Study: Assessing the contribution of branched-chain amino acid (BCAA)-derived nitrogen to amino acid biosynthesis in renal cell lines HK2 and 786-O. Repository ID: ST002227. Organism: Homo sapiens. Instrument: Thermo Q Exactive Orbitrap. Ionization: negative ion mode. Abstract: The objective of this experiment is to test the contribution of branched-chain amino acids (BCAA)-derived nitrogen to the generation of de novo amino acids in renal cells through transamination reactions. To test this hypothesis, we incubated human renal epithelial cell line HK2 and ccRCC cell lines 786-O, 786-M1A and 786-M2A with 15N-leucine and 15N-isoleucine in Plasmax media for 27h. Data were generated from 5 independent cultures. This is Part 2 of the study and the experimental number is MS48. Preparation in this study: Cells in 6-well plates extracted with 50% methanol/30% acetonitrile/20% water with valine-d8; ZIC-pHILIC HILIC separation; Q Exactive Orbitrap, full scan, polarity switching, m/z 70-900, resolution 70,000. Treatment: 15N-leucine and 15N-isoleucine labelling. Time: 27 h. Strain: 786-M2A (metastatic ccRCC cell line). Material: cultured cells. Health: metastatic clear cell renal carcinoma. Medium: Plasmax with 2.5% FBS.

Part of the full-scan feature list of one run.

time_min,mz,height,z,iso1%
10.63,146.045,3.9e8,1,6
10.63,128.035,3.2e7,1,6
10.63,102.056,3.0e7,1,0
10.63,103.053,7.4e6,1,4
10.63,315.080,3.8e6,-,-
10.63,316.077,1.9e6,1,12
10.63,96.969,1.2e6,-,-
10.65,103.059,1.4e6,-,-
10.67,146.066,1.1e6,-,-
10.67,146.037,8.8e5,-,-
10.69,146.026,1.2e6,-,-
10.72,662.101,9.3e6,1,39
10.72,540.053,3.0e6,1,28
10.76,214.048,2.8e7,1,5
10.76,123.902,1.6e6,-,-
10.78,87.045,1.6e6,-,-
10.80,174.040,1.1e6,-,-
10.80,320.010,8.9e5,-,-
10.86,115.003,1.1e6,-,-
10.86,165.019,9.1e5,-,-
10.88,115.076,2.5e6,-,-
10.88,123.902,1.2e6,-,-
10.90,154.012,1.5e6,1,5
10.90,143.107,1.3e6,-,-
10.92,174.040,9.7e6,1,7
10.92,93.034,2.1e6,-,-
10.92,87.045,1.7e6,-,-
10.92,121.029,9.0e5,1,10
10.95,132.030,7.9e7,1,4
10.95,133.027,2.0e7,1,4
10.95,88.040,2.7e6,1,5
10.95,175.037,1.9e6,1,5
10.95,115.003,1.7e6,1,4
10.97,287.049,1.7e6,1,7
10.99,115.076,2.4e6,-,-
10.99,174.088,2.1e6,1,7
10.99,131.082,1.6e6,1,6
10.99,102.056,1.5e6,-,-
11.03,94.980,8.1e6,-,-
11.05,101.061,2.7e6,-,-
11.05,90.971,1.2e6,-,-
11.05,116.928,9.4e5,-,-
11.07,91.022,3.0e6,-,-
11.07,93.034,2.1e6,-,-
11.07,115.003,9.6e5,-,-
11.12,94.980,8.4e6,-,-
11.12,116.928,1.0e6,-,-
11.14,157.123,1.1e6,-,-
11.18,172.957,8.1e6,-,-
11.18,154.947,1.6e6,-,-
11.22,232.924,1.8e6,-,-
11.24,173.957,9.5e5,1,14
11.29,147.029,2.1e6,-,-
11.29,244.059,1.2e6,1,7
11.35,147.029,1.2e7,1,6
11.35,117.019,1.3e6,1,5
11.35,143.107,1.2e6,-,-
11.35,157.123,9.4e5,-,-
11.37,172.957,8.3e6,-,-
11.37,101.061,2.6e6,-,-
11.37,154.947,1.5e6,-,-
11.37,123.902,8.9e5,-,-
11.39,116.928,1.3e6,-,-
11.41,147.029,1.5e7,-,-
11.41,129.019,2.5e6,1,5
11.45,146.017,1.8e6,1,3
11.45,143.107,1.2e6,-,-
11.47,157.123,9.7e5,-,-
11.52,145.014,3.5e7,1,6
11.52,87.045,1.5e6,-,-
11.54,179.056,4.8e7,1,7
11.54,101.024,9.5e6,1,5
11.54,359.119,3.8e6,1,16
11.54,168.990,1.0e6,1,4
11.56,96.969,1.9e6,-,-
11.56,242.051,1.3e6,1,8
11.56,116.928,1.2e6,-,-
11.56,129.019,9.3e5,-,-
11.58,215.032,1.4e6,1,7
11.62,172.957,5.7e6,-,-
11.62,143.107,1.1e6,-,-
11.62,123.902,9.9e5,-,-
11.64,606.074,1.5e7,1,31
11.64,302.533,1.5e6,2,22
11.64,628.056,1.2e6,1,38
11.72,94.980,8.5e6,-,-
11.74,172.957,8.4e6,-,-
11.74,116.928,1.8e6,-,-
11.81,194.905,3.9e6,-,-
11.81,157.123,9.6e5,-,-
11.85,90.971,1.6e6,-,-
11.87,134.017,1.0e6,-,-
11.89,94.980,8.5e6,-,-
11.89,100.985,1.9e6,-,-
11.91,333.059,1.5e6,1,11
11.95,133.008,9.8e5,-,-
11.98,90.971,1.7e6,-,-
11.98,157.123,1.1e6,-,-
12.00,115.003,1.4e7,1,4
12.02,133.014,1.8e8,1,4
12.02,89.024,1.0e6,-,-
12.06,96.969,1.8e7,-,-
12.06,174.946,1.7e6,-,-
12.06,143.107,1.3e6,-,-
12.06,275.021,9.6e5,1,13
12.08,78.959,2.2e6,-,-
12.10,115.076,2.4e6,-,-
12.12,96.960,6.5e6,-,-
12.12,230.991,1.3e6,1,7
12.19,118.951,1.0e6,-,-
12.21,78.959,6.6e6,-,-
12.23,174.946,4.5e6,-,-
12.23,314.905,1.3e6,-,-
12.23,158.925,1.1e6,-,-
12.23,196.950,9.3e5,-,-
12.25,96.969,8.8e7,-,-
12.25,216.928,2.3e6,-,-
12.25,390.900,1.5e6,-,-
12.25,334.879,1.4e6,-,-
12.27,87.045,1.6e6,-,-
12.27,512.822,1.2e6,1,7
12.27,412.882,1.0e6,-,-
12.27,414.845,9.8e5,-,-
12.29,194.946,4.7e7,1,0
12.29,176.935,2.3e7,-,-
12.29,254.913,3.6e6,-,-
12.31,292.923,1.2e7,-,-
12.31,78.959,6.4e6,-,-
12.31,118.951,1.1e6,-,-
12.36,426.022,1.3e6,-,-
12.36,143.107,1.2e6,-,-
12.36,152.927,9.0e5,-,-
12.38,96.969,7.9e7,-,-
12.38,168.990,1.9e6,1,4
12.40,96.960,1.2e7,-,-
12.40,90.971,1.3e6,-,-
12.44,96.969,7.4e7,-,-
12.44,78.959,6.6e6,-,-
12.44,91.022,2.9e6,-,-
12.46,565.047,1.0e7,1,25
12.50,118.951,9.9e5,-,-
12.52,194.937,3.4e6,-,-
12.61,96.969,5.6e7,-,-
12.61,96.960,1.3e7,-,-
12.61,157.123,1.0e6,-,-
12.63,90.971,1.4e6,-,-
12.67,96.960,1.4e7,-,-
12.73,96.969,4.0e7,-,-
12.73,91.022,2.9e6,1,3
12.73,143.107,1.2e6,-,-
12.75,87.045,1.6e6,-,-
12.77,90.971,1.5e6,-,-
12.77,259.022,1.4e6,1,7
12.80,197.894,1.8e6,-,-
12.82,178.884,1.9e6,-,-
12.84,96.969,3.4e7,-,-
12.84,196.894,1.6e7,1,0
12.88,91.022,2.7e6,-,-
12.90,90.971,1.5e6,-,-
12.92,115.076,2.2e6,-,-
12.92,138.970,1.7e6,-,-
12.96,96.969,2.6e7,-,-
12.96,93.034,1.9e6,-,-
12.96,143.107,1.1e6,-,-
13.03,91.022,2.7e6,-,-
13.03,184.985,2.6e6,1,5
13.03,154.965,9.7e5,1,5
13.09,154.965,1.2e6,1,4
13.11,115.076,2.2e6,-,-
13.11,90.971,1.9e6,-,-
13.11,93.034,1.9e6,-,-
13.11,87.045,1.5e6,-,-
13.15,96.960,1.7e7,1,0
13.15,173.009,5.5e6,1,7
13.17,505.988,5.6e6,1,29
13.17,129.019,2.3e6,1,6
13.20,96.969,1.8e7,-,-
13.22,166.975,1.9e6,1,3
13.22,274.872,1.5e6,-,-
13.24,78.959,1.6e6,-,-
13.28,94.980,4.5e6,-,-
13.34,91.022,2.7e6,-,-
13.34,93.034,1.8e6,-,-
13.34,133.014,1.3e6,-,-
13.41,90.971,2.0e6,-,-
13.45,133.014,1.1e6,-,-
13.49,90.971,2.0e6,-,-
13.56,191.019,6.3e7,1,7
13.56,111.009,3.2e6,1,6
13.60,91.022,2.8e6,-,-
13.60,116.928,1.2e6,-,-
13.62,143.107,1.1e6,-,-
13.62,157.123,9.3e5,-,-
13.64,87.045,1.6e6,-,-
13.66,96.969,1.1e7,-,-
13.66,93.034,1.9e6,-,-
13.81,116.928,1.5e6,-,-
13.81,143.107,1.1e6,-,-
13.83,482.961,1.7e6,-,-
13.83,172.957,9.4e5,-,-
